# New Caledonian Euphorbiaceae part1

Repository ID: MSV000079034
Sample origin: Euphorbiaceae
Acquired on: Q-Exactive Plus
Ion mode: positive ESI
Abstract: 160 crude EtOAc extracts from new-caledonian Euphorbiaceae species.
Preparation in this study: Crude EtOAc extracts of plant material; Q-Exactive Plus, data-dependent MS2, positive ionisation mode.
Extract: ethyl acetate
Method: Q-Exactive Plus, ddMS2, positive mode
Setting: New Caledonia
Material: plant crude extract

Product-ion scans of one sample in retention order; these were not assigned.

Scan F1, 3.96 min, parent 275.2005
mz,intensity
275.1999,60
257.1894,10
173.1321,12
161.1319,18
159.1167,23
148.1200,11
147.1166,73
145.1011,33
135.1170,16
134.1045,10
133.1010,100
131.0856,22
121.1011,27
120.0889,10
119.0856,77
117.0698,10
109.1013,22
107.0857,33
105.0700,75
95.0857,32
93.0702,33
91.0545,44
83.0858,20
81.0703,40
79.0546,20
69.0705,23
67.0548,24
55.0549,26

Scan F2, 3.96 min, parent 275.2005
mz,intensity
275.2000,86
257.1901,11
173.1323,10
161.1319,18
159.1164,26
149.0963,8
147.1165,77
145.1011,37
135.0804,12
133.1010,100
131.0855,25
121.1013,17
119.0855,83
117.0699,11
109.1015,16
109.0649,8
107.0857,35
105.0701,81
95.0857,30
93.0701,30
91.0546,49
83.0858,14
81.0702,41
79.0546,22
69.0705,24
67.0548,25
57.0340,9
55.0548,21

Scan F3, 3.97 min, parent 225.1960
mz,intensity
225.1958,100
192.9110,2
143.1177,21
101.1156,4
100.1123,80
95.0857,2
83.0859,15
61.0402,9
55.0548,4

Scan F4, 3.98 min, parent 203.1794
mz,intensity
203.1792,100
185.1326,3
175.1482,12
175.1112,3
162.9729,2
161.1326,19
147.1166,56
145.1012,4
143.0852,3
133.1009,23
123.1167,8
121.1012,22
119.0857,24
116.9519,2
109.1013,42
107.0856,34
105.0701,26
102.9708,2
101.0428,1
95.0858,57
93.0700,12
91.0544,4
84.9601,17
81.0703,20
69.0703,9
67.0549,4
55.0548,2
50.9375,2

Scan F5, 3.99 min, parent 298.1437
mz,intensity
256.1317,4
239.1263,3
238.7872,2
238.1223,79
176.1060,4
134.0963,4
122.0600,28
117.0699,74
105.0336,100
91.0544,5
79.0545,10

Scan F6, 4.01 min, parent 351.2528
mz,intensity
259.2054,100
241.1951,29
199.1474,14
185.1320,30
175.1480,35
173.1327,23
171.1167,29
161.1323,72
159.1167,35
157.1012,21
149.1323,43
147.1167,92
145.1010,34
135.1167,66
133.1011,86
131.0854,25
121.1013,58
119.0856,71
109.1009,19
107.0857,57
105.0701,57
95.0859,44
93.0702,74
91.0545,35
81.0703,59
79.0547,45
69.0703,14
67.0547,37

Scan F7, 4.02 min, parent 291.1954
mz,intensity
291.1945,17
273.1846,32
161.0959,27
157.1013,18
149.0961,20
147.0803,51
145.1009,52
135.0804,100
131.0854,38
129.0697,18
125.0960,17
121.1011,21
121.0648,21
119.0856,61
117.0701,32
109.0650,43
107.0857,39
105.0702,32
97.1015,27
95.0858,22
93.0702,31
91.0545,28
83.0859,20
81.0703,53
79.0547,39
67.0548,32
57.0342,26
55.0549,29

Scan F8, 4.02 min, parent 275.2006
mz,intensity
275.1999,82
257.1896,7
226.8930,16
173.1326,7
171.1159,7
161.1321,22
159.1167,17
149.0963,17
147.1167,67
145.1009,29
135.1162,13
133.1012,100
131.0854,25
121.1013,21
119.0855,72
117.0698,18
109.1013,17
107.0855,34
105.0702,98
95.0859,30
93.0701,35
91.0546,44
83.0860,9
81.0703,46
79.0547,21
69.0703,22
67.0546,20
55.0549,20

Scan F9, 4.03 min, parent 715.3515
mz,intensity
715.3501,100
645.2680,8
553.2983,99
493.1517,15
363.0906,15
347.0936,19

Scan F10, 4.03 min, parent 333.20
mz,intensity
333.2027,47
259.1678,12
217.1202,27
191.2100,5
177.0883,100
149.0575,9
128.9714,6
119.9948,5
119.0859,6
88.0115,5

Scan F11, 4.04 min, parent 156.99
mz,intensity
144.9657,2
133.9745,19
133.9503,3
126.9554,7
125.0025,44
115.9642,100
114.9669,3
113.9638,5
110.0714,4
106.9922,36
97.0079,15
92.9484,11
78.9975,6
74.9380,30
73.9380,3
72.9376,5
53.9397,5

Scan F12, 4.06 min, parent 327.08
mz,intensity
327.0806,100
285.1898,1
271.0962,4
257.0812,1
247.0979,1
243.1013,1
220.0681,8
219.0650,21
190.7809,1
111.8913,1
111.1070,1
81.0704,1
